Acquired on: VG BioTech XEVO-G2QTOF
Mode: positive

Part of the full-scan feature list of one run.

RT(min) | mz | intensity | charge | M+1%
8.41 | 500.340 | 1.7e2 | - | -
8.41 | 114.018 | 1.3e2 | - | -
8.41 | 516.325 | 3.1e2 | - | -
8.41 | 90.501 | 2.1e2 | - | -
8.41 | 169.082 | 1.7e2 | - | -
8.41 | 94.045 | 1.6e2 | - | -
8.42 | 169.086 | 2.6e2 | - | -
8.42 | 169.976 | 1.6e2 | - | -
8.42 | 142.122 | 1.4e2 | - | -
8.43 | 158.958 | 3.1e2 | - | -
8.43 | 163.039 | 2.9e2 | - | -
8.43 | 156.992 | 2.3e2 | - | -
8.43 | 140.994 | 1.3e2 | - | -
8.43 | 195.993 | 1.3e2 | - | -
8.43 | 91.503 | 1.9e2 | - | -
8.43 | 295.230 | 1.6e2 | - | -
8.43 | 149.932 | 1.4e2 | - | -
8.43 | 253.218 | 1.3e2 | - | -
8.44 | 158.963 | 3.2e2 | - | -
8.44 | 112.518 | 2.6e2 | - | -
8.44 | 368.146 | 1.3e2 | - | -
8.44 | 113.016 | 3.2e2 | - | -
8.44 | 283.168 | 2.0e2 | - | -
8.44 | 188.957 | 1.8e2 | - | -
8.45 | 111.523 | 4.0e2 | - | -
8.45 | 516.333 | 3.1e2 | 1 | 41
8.45 | 169.088 | 2.8e2 | - | -
8.46 | 265.158 | 2.8e2 | - | -
8.46 | 281.245 | 1.9e2 | - | -
8.46 | 227.204 | 1.4e2 | - | -
8.48 | 111.520 | 6.0e2 | - | -
8.48 | 491.225 | 3.8e2 | - | -
8.48 | 279.232 | 3.4e2 | - | -
8.48 | 297.245 | 2.5e2 | - | -
8.48 | 130.009 | 1.7e2 | - | -
8.48 | 102.034 | 1.6e2 | - | -
8.49 | 186.976 | 1.6e2 | - | -
8.49 | 417.230 | 4.5e2 | - | -
8.49 | 158.961 | 3.4e2 | - | -
8.49 | 476.285 | 1.7e2 | - | -
8.50 | 297.240 | 2.0e2 | - | -
8.50 | 158.005 | 1.7e2 | - | -
8.51 | 158.003 | 2.8e2 | - | -
8.51 | 492.224 | 2.3e2 | - | -
8.51 | 190.957 | 2.0e2 | - | -
8.51 | 156.987 | 1.7e2 | - | -
8.51 | 471.304 | 1.3e2 | - | -
8.51 | 115.963 | 1.3e2 | - | -
8.51 | 491.217 | 4.3e2 | - | -
8.51 | 227.198 | 2.0e2 | - | -
8.51 | 399.234 | 1.7e2 | - | -
8.51 | 437.259 | 1.4e2 | - | -
8.51 | 165.984 | 1.4e2 | - | -
8.51 | 265.162 | 1.3e2 | - | -
8.52 | 223.990 | 1.4e2 | - | -
8.52 | 186.981 | 2.0e2 | - | -
8.53 | 437.269 | 2.1e2 | - | -
8.53 | 265.158 | 1.4e2 | - | -
8.53 | 470.290 | 5.3e2 | 1 | 35
8.53 | 130.049 | 2.0e2 | - | -
8.53 | 492.217 | 1.4e2 | - | -
8.54 | 267.173 | 6.1e2 | 1 | 19
8.54 | 484.304 | 2.9e2 | - | -
8.54 | 455.284 | 2.7e2 | - | -
8.54 | 213.185 | 1.5e2 | - | -
8.54 | 148.059 | 2.1e2 | - | -
8.55 | 491.213 | 4.3e2 | - | -
8.55 | 279.231 | 3.0e2 | - | -
8.55 | 156.992 | 2.4e2 | - | -
8.55 | 223.987 | 1.7e2 | - | -
8.55 | 472.303 | 1.5e2 | - | -
8.55 | 418.235 | 1.4e2 | - | -
8.55 | 470.277 | 2.3e2 | - | -
8.56 | 171.147 | 1.8e2 | - | -
8.56 | 519.320 | 2.0e2 | - | -
8.57 | 518.329 | 5.7e2 | - | -
8.57 | 281.243 | 3.1e2 | - | -
8.57 | 169.089 | 2.6e2 | - | -
8.57 | 163.035 | 1.9e2 | - | -
8.57 | 165.979 | 1.5e2 | - | -
8.57 | 435.243 | 1.4e2 | - | -
8.57 | 188.961 | 2.5e2 | - | -
8.57 | 169.082 | 1.6e2 | - | -
8.58 | 186.983 | 2.4e2 | - | -
8.58 | 91.506 | 1.4e2 | - | -
8.58 | 251.200 | 1.7e2 | - | -
8.58 | 182.967 | 1.4e2 | - | -
8.58 | 381.076 | 1.4e2 | - | -
8.58 | 113.017 | 3.2e2 | - | -
8.58 | 469.245 | 1.7e2 | - | -
8.58 | 147.931 | 1.6e2 | - | -
8.58 | 353.207 | 1.5e2 | - | -
8.59 | 91.502 | 2.8e2 | - | -
8.59 | 213.185 | 1.8e2 | - | -
8.59 | 153.127 | 1.5e2 | - | -
8.60 | 130.007 | 2.0e2 | - | -
8.60 | 131.533 | 2.7e2 | - | -
8.60 | 130.012 | 1.4e2 | - | -
8.60 | 165.984 | 1.4e2 | - | -
8.61 | 149.929 | 2.6e2 | - | -
8.61 | 163.038 | 2.5e2 | - | -
8.61 | 85.077 | 1.3e2 | - | -
8.61 | 158.957 | 1.6e2 | - | -
8.61 | 223.991 | 1.5e2 | - | -
8.62 | 353.270 | 3.4e2 | - | -
8.62 | 140.995 | 1.9e2 | - | -
8.62 | 335.200 | 1.6e2 | - | -
8.62 | 190.958 | 2.0e2 | - | -
8.62 | 297.239 | 1.9e2 | - | -
8.62 | 158.002 | 2.6e2 | - | -
8.62 | 279.233 | 2.5e2 | - | -
8.63 | 112.518 | 3.7e2 | - | -
8.63 | 139.991 | 2.3e2 | - | -
8.63 | 293.217 | 1.8e2 | - | -
8.63 | 453.266 | 1.8e2 | - | -
8.63 | 139.983 | 1.4e2 | - | -
8.63 | 186.976 | 1.9e2 | - | -
8.63 | 199.172 | 1.4e2 | - | -
8.63 | 114.015 | 1.4e2 | - | -
8.66 | 449.112 | 1.6e2 | - | -
8.66 | 149.132 | 1.3e2 | - | -
8.66 | 169.083 | 2.8e2 | - | -
8.66 | 514.322 | 1.4e2 | - | -
8.66 | 438.266 | 1.4e2 | - | -
8.66 | 171.148 | 1.3e2 | - | -
8.66 | 353.205 | 1.5e2 | - | -
8.66 | 94.043 | 1.3e2 | - | -
8.67 | 141.985 | 1.9e2 | - | -
8.67 | 110.022 | 2.6e2 | - | -
8.67 | 113.019 | 1.3e2 | - | -
8.68 | 90.503 | 4.1e2 | - | -
8.68 | 279.239 | 2.0e2 | - | -
8.68 | 223.985 | 1.8e2 | - | -
8.68 | 514.315 | 1.4e2 | - | -
8.68 | 91.505 | 2.2e2 | - | -
8.68 | 195.994 | 2.0e2 | - | -
8.68 | 147.930 | 1.8e2 | - | -
8.68 | 186.954 | 1.7e2 | - | -
8.69 | 437.268 | 6.2e2 | 1 | 37
8.69 | 190.959 | 1.8e2 | - | -
8.69 | 472.293 | 1.6e2 | - | -
8.69 | 149.933 | 1.3e2 | - | -
8.69 | 469.257 | 4.3e2 | - | -
8.69 | 186.980 | 3.1e2 | - | -
8.69 | 455.280 | 2.2e2 | - | -
8.70 | 188.957 | 1.9e2 | - | -
8.70 | 500.339 | 1.8e2 | - | -
8.70 | 518.331 | 3.9e2 | - | -
8.70 | 141.985 | 1.6e2 | - | -
8.70 | 199.175 | 1.6e2 | - | -
8.70 | 109.520 | 1.3e2 | - | -
8.70 | 169.086 | 2.2e2 | - | -
8.70 | 279.229 | 1.9e2 | - | -
8.70 | 493.236 | 1.7e2 | - | -
8.71 | 297.243 | 2.0e2 | - | -
8.72 | 112.520 | 3.7e2 | - | -
8.72 | 158.961 | 3.2e2 | - | -
8.72 | 518.311 | 2.8e2 | - | -
8.72 | 140.991 | 1.5e2 | - | -
8.72 | 171.146 | 1.4e2 | - | -
8.72 | 148.061 | 2.3e2 | - | -
8.74 | 472.308 | 2.3e2 | - | -
8.74 | 335.201 | 1.6e2 | - | -
8.74 | 223.991 | 1.5e2 | - | -
8.74 | 147.933 | 1.3e2 | - | -
8.75 | 518.321 | 2.7e2 | - | -
8.75 | 500.338 | 2.3e2 | - | -
8.75 | 102.032 | 1.6e2 | - | -
8.75 | 186.955 | 1.3e2 | - | -
8.75 | 147.927 | 1.7e2 | - | -
8.75 | 223.984 | 1.6e2 | - | -
8.76 | 184.985 | 6.0e2 | - | -
8.76 | 199.166 | 1.5e2 | - | -
8.76 | 113.014 | 1.3e2 | - | -
8.76 | 156.991 | 2.5e2 | - | -
8.76 | 523.271 | 1.9e2 | 1 | 22
8.76 | 493.223 | 1.5e2 | - | -
8.76 | 251.196 | 1.5e2 | - | -
8.76 | 420.257 | 1.4e2 | - | -
8.76 | 472.298 | 1.4e2 | - | -
8.76 | 149.931 | 1.3e2 | - | -
8.77 | 158.000 | 2.0e2 | - | -
8.77 | 99.511 | 1.4e2 | - | -
8.77 | 190.958 | 1.7e2 | - | -
8.77 | 165.981 | 1.4e2 | - | -
8.78 | 131.533 | 2.0e2 | - | -
8.78 | 195.995 | 1.4e2 | - | -
8.78 | 163.032 | 1.7e2 | - | -
8.78 | 493.235 | 1.3e2 | - | -
8.79 | 94.045 | 1.5e2 | - | -
8.79 | 455.279 | 5.9e2 | - | -
8.79 | 186.987 | 1.8e2 | - | -
8.79 | 188.960 | 1.8e2 | - | -
8.80 | 91.509 | 1.6e2 | - | -
8.80 | 281.245 | 3.0e2 | - | -
8.80 | 297.240 | 2.4e2 | - | -
8.80 | 156.988 | 2.4e2 | - | -
8.80 | 493.246 | 1.6e2 | - | -
8.80 | 163.038 | 2.7e2 | - | -
8.80 | 147.931 | 1.7e2 | - | -
8.80 | 297.236 | 1.6e2 | - | -
8.80 | 158.000 | 1.6e2 | - | -
8.83 | 113.016 | 4.3e2 | - | -
8.83 | 158.958 | 2.2e2 | - | -
8.83 | 188.957 | 1.7e2 | - | -
8.83 | 227.198 | 1.5e2 | - | -
8.83 | 111.521 | 5.1e2 | - | -
8.83 | 284.911 | 1.5e2 | - | -
8.84 | 158.961 | 2.9e2 | - | -
8.84 | 223.987 | 2.3e2 | 1 | 21
8.84 | 130.051 | 1.8e2 | - | -
8.84 | 158.004 | 1.8e2 | - | -
8.84 | 186.955 | 1.4e2 | - | -
8.84 | 169.084 | 1.9e2 | - | -
8.84 | 182.962 | 1.9e2 | - | -
8.84 | 94.043 | 1.4e2 | - | -
8.85 | 110.019 | 2.7e2 | - | -
8.86 | 141.982 | 2.6e2 | - | -
8.86 | 131.533 | 2.4e2 | - | -
8.86 | 267.178 | 1.5e2 | - | -
8.86 | 279.231 | 2.8e2 | - | -
8.86 | 91.503 | 2.2e2 | - | -
8.86 | 153.127 | 1.8e2 | - | -
8.86 | 186.976 | 2.2e2 | - | -
8.87 | 149.929 | 2.1e2 | - | -
8.88 | 140.996 | 2.1e2 | - | -
8.88 | 169.087 | 2.1e2 | - | -
8.88 | 141.985 | 2.5e2 | - | -
8.89 | 279.241 | 1.3e2 | - | -
8.89 | 186.984 | 3.0e2 | - | -
8.90 | 190.957 | 1.6e2 | - | -
8.90 | 169.084 | 2.2e2 | - | -
8.90 | 251.200 | 1.4e2 | - | -
8.90 | 147.929 | 2.0e2 | - | -
8.91 | 281.243 | 2.2e2 | - | -
8.91 | 267.171 | 1.3e2 | - | -
8.92 | 139.988 | 5.4e2 | - | -
8.92 | 297.242 | 2.8e2 | - | -
8.92 | 140.996 | 2.7e2 | - | -
8.92 | 439.280 | 2.6e2 | - | -
8.93 | 186.980 | 3.0e2 | - | -
8.93 | 99.511 | 1.5e2 | - | -
8.93 | 85.076 | 1.4e2 | - | -
8.93 | 195.994 | 1.4e2 | - | -
8.94 | 148.060 | 3.0e2 | - | -
8.94 | 279.234 | 2.7e2 | - | -
8.94 | 223.985 | 1.8e2 | - | -
8.94 | 94.043 | 1.4e2 | - | -
8.95 | 169.976 | 1.3e2 | - | -
8.95 | 130.050 | 1.9e2 | - | -
8.96 | 297.238 | 1.5e2 | - | -
8.96 | 279.223 | 1.5e2 | - | -
8.97 | 156.991 | 2.0e2 | - | -
8.97 | 223.990 | 1.9e2 | - | -
8.97 | 171.148 | 1.6e2 | - | -
8.97 | 90.510 | 1.5e2 | - | -
8.97 | 169.088 | 1.8e2 | - | -
8.97 | 188.958 | 1.7e2 | - | -
9.00 | 297.242 | 2.3e2 | - | -
9.00 | 149.930 | 2.0e2 | - | -
9.01 | 186.979 | 2.7e2 | - | -
9.01 | 281.248 | 2.6e2 | - | -
9.01 | 163.041 | 2.0e2 | - | -
9.01 | 456.682 | 5.1e2 | - | -
9.01 | 491.219 | 2.3e2 | - | -
9.01 | 227.200 | 1.8e2 | - | -
9.01 | 195.990 | 1.3e2 | - | -
9.02 | 213.183 | 1.8e2 | - | -
9.02 | 253.214 | 1.5e2 | - | -
9.03 | 139.992 | 3.7e2 | - | -
9.03 | 673.322 | 1.4e2 | - | -
9.04 | 158.002 | 1.8e2 | - | -
9.04 | 110.020 | 2.2e2 | - | -
9.04 | 457.183 | 2.8e2 | - | -
9.04 | 141.983 | 2.8e2 | - | -
9.04 | 91.500 | 1.4e2 | - | -
9.05 | 190.959 | 2.3e2 | - | -
9.05 | 169.084 | 2.4e2 | - | -
9.05 | 140.996 | 2.0e2 | - | -
9.05 | 169.977 | 1.7e2 | - | -
9.05 | 491.228 | 1.7e2 | - | -
9.05 | 132.531 | 1.5e2 | - | -
9.05 | 94.045 | 1.3e2 | - | -
9.06 | 470.280 | 2.4e2 | - | -
9.06 | 279.224 | 1.7e2 | - | -
9.06 | 672.319 | 2.1e2 | - | -
9.06 | 106.086 | 1.3e2 | - | -
9.06 | 91.503 | 3.7e2 | - | -
9.06 | 156.991 | 2.3e2 | - | -
9.06 | 195.991 | 1.5e2 | - | -
9.07 | 158.960 | 2.0e2 | - | -
9.07 | 297.243 | 2.4e2 | - | -
9.07 | 182.961 | 2.0e2 | - | -
9.08 | 498.327 | 2.0e2 | - | -
9.08 | 158.964 | 1.9e2 | - | -
9.08 | 456.686 | 2.6e2 | - | -
9.08 | 171.149 | 2.0e2 | - | -
9.09 | 408.270 | 1.9e2 | - | -
9.09 | 163.038 | 2.5e2 | - | -
9.09 | 457.687 | 1.3e2 | - | -
9.10 | 186.981 | 3.6e2 | - | -
9.10 | 335.193 | 1.3e2 | - | -
9.10 | 156.988 | 1.5e2 | - | -
9.10 | 169.091 | 1.4e2 | - | -
9.11 | 284.332 | 4.0e2 | - | -
9.11 | 337.272 | 2.2e2 | - | -
9.12 | 255.230 | 2.7e2 | - | -
9.12 | 188.959 | 2.2e2 | - | -
9.12 | 479.308 | 1.5e2 | - | -
9.13 | 297.240 | 3.0e2 | - | -
9.13 | 284.328 | 4.0e2 | 1 | 22
9.14 | 521.330 | 4.4e2 | - | -
9.14 | 281.249 | 2.4e2 | - | -
9.17 | 158.962 | 2.9e2 | - | -
9.17 | 140.997 | 2.5e2 | - | -
9.17 | 281.244 | 2.1e2 | - | -
9.17 | 456.681 | 1.6e2 | - | -
9.17 | 213.184 | 1.3e2 | - | -
9.18 | 200.198 | 2.1e2 | - | -
9.18 | 279.229 | 2.3e2 | - | -
9.18 | 284.913 | 1.8e2 | - | -
9.19 | 140.992 | 1.3e2 | - | -
9.20 | 279.234 | 2.7e2 | - | -
9.20 | 188.956 | 2.3e2 | - | -
9.20 | 158.005 | 1.7e2 | - | -
9.20 | 553.279 | 5.3e2 | - | -
9.20 | 156.992 | 2.1e2 | - | -
9.20 | 147.929 | 1.9e2 | - | -
9.20 | 94.045 | 1.4e2 | - | -
9.21 | 261.226 | 2.1e2 | - | -
9.21 | 165.982 | 1.8e2 | - | -
9.21 | 532.340 | 1.7e2 | - | -
9.21 | 132.531 | 1.6e2 | - | -
9.22 | 532.350 | 1.6e2 | - | -
9.22 | 279.226 | 1.4e2 | - | -
9.22 | 223.988 | 2.5e2 | - | -
9.22 | 110.017 | 1.8e2 | - | -
9.22 | 153.130 | 1.7e2 | - | -
9.22 | 281.245 | 1.8e2 | - | -
9.23 | 497.308 | 1.8e2 | - | -
9.23 | 520.328 | 1.5e2 | - | -
9.23 | 113.017 | 3.4e2 | - | -
9.23 | 163.039 | 2.9e2 | - | -
9.23 | 130.051 | 2.4e2 | - | -
9.23 | 140.997 | 2.2e2 | - | -
9.23 | 297.240 | 1.8e2 | - | -
9.24 | 169.084 | 2.4e2 | - | -
9.24 | 149.931 | 2.2e2 | - | -
9.24 | 147.931 | 2.0e2 | - | -
9.24 | 284.912 | 1.6e2 | - | -
9.24 | 190.956 | 1.4e2 | - | -
9.24 | 158.003 | 1.4e2 | - | -
9.25 | 195.993 | 2.2e2 | - | -
9.25 | 142.124 | 1.4e2 | - | -
9.25 | 143.955 | 1.3e2 | - | -
9.26 | 111.519 | 3.9e2 | - | -
9.26 | 148.061 | 1.9e2 | - | -
9.26 | 169.081 | 1.3e2 | - | -
9.26 | 437.274 | 2.2e2 | - | -
9.26 | 144.980 | 1.4e2 | - | -
9.26 | 449.106 | 1.5e2 | - | -
9.27 | 140.997 | 1.5e2 | - | -
9.27 | 188.962 | 2.4e2 | - | -
9.28 | 479.288 | 1.5e2 | - | -
9.28 | 94.042 | 1.3e2 | - | -
9.28 | 279.231 | 3.4e2 | - | -
9.28 | 163.039 | 3.2e2 | - | -
9.28 | 1103.078 | 1.6e2 | - | -
9.28 | 112.517 | 2.5e2 | - | -
9.29 | 113.020 | 1.8e2 | - | -
9.29 | 500.344 | 1.6e2 | - | -
9.29 | 141.983 | 2.6e2 | - | -
9.29 | 297.238 | 1.8e2 | - | -
9.29 | 532.330 | 1.4e2 | - | -
9.30 | 91.503 | 2.8e2 | - | -
9.30 | 1103.569 | 1.8e2 | - | -
9.30 | 85.076 | 1.6e2 | - | -
9.30 | 223.993 | 1.9e2 | - | -
9.30 | 284.909 | 1.8e2 | - | -
9.31 | 101.071 | 1.5e2 | - | -
9.31 | 113.017 | 3.8e2 | - | -
9.31 | 148.060 | 2.2e2 | - | -
9.31 | 1103.831 | 1.7e2 | - | -
9.34 | 110.020 | 3.5e2 | - | -
9.34 | 1104.071 | 1.4e2 | - | -
9.34 | 1103.813 | 1.4e2 | - | -
9.35 | 130.047 | 1.5e2 | - | -
9.35 | 522.348 | 1.4e2 | - | -
9.35 | 227.199 | 1.4e2 | - | -
9.36 | 267.170 | 1.7e2 | - | -
9.36 | 520.357 | 3.8e2 | - | -
9.36 | 156.989 | 2.3e2 | - | -
9.36 | 91.506 | 1.4e2 | - | -
9.36 | 284.910 | 1.9e2 | - | -
9.36 | 182.960 | 1.4e2 | - | -
9.36 | 190.961 | 1.3e2 | - | -
9.37 | 255.233 | 2.0e2 | - | -
9.37 | 326.379 | 4.3e2 | - | -
9.37 | 140.992 | 2.3e2 | - | -
9.38 | 521.340 | 2.6e2 | - | -
